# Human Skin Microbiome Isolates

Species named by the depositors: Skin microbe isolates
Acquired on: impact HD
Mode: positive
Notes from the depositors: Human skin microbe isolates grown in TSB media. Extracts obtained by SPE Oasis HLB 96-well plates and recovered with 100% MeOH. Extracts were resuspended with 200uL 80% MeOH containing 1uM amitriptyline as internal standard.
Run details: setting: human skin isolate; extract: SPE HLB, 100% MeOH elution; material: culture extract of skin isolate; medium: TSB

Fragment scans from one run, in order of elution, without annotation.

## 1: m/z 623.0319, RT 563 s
-----
269.923  52
287.934  43
289.930  81
291.926  47
331.943  128
333.940  51
351.950  90
353.946  44
373.957  43
393.964  219
395.959  47
413.971  155
415.966  133
455.982  191
457.979  72
475.989  216
477.985  393
540.004  999
541.006  97
558.015  334
623.032  950
-----

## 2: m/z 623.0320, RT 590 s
-----
125.964  43
269.922  49
287.935  41
289.930  83
290.914  41
331.944  128
351.951  96
353.947  59
373.957  46
393.964  230
395.962  46
413.970  163
415.966  131
455.983  188
457.979  65
475.990  227
477.986  407
540.004  999
541.007  95
558.015  337
559.019  40
623.031  929
-----

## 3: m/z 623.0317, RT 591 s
-----
269.923  44
287.934  41
289.931  64
290.915  47
291.926  42
331.943  125
333.939  40
351.952  86
373.957  47
393.964  238
395.959  43
413.970  143
415.966  149
455.983  204
457.978  63
475.990  241
477.985  412
540.004  999
541.006  98
558.014  332
623.031  911
-----

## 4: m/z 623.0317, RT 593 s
-----
125.964  45
269.922  50
287.935  49
289.931  89
290.916  41
291.927  44
329.948  43
331.943  141
351.952  94
353.947  65
373.956  42
393.963  267
395.959  44
413.971  167
415.967  150
455.983  189
457.978  74
475.990  252
477.985  424
540.004  999
541.007  119
558.015  348
623.031  877
-----

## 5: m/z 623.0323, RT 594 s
-----
269.923  46
287.934  41
289.930  68
290.914  48
291.926  47
331.943  119
333.939  42
351.951  89
353.945  48
373.956  42
393.963  234
395.961  47
413.970  141
415.966  135
455.982  187
457.979  65
475.988  238
477.985  398
478.984  43
540.004  999
541.005  94
558.015  348
623.032  872
-----

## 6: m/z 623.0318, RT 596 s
-----
269.923  54
287.934  45
289.931  84
290.915  46
291.925  48
329.947  43
331.944  119
351.951  106
353.947  47
393.963  241
395.960  46
413.972  161
415.966  158
455.983  202
457.978  62
475.990  250
477.986  409
478.983  41
540.004  999
541.006  89
558.015  322
623.032  931
-----

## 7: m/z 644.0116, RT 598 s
-----
211.122  107
239.642  45
622.029  73
644.010  999
-----

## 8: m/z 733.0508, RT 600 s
-----
115.008  61
130.974  175
148.987  98
167.000  77
377.009  291
386.009  46
622.029  502
623.034  80
644.010  999
645.015  106
-----
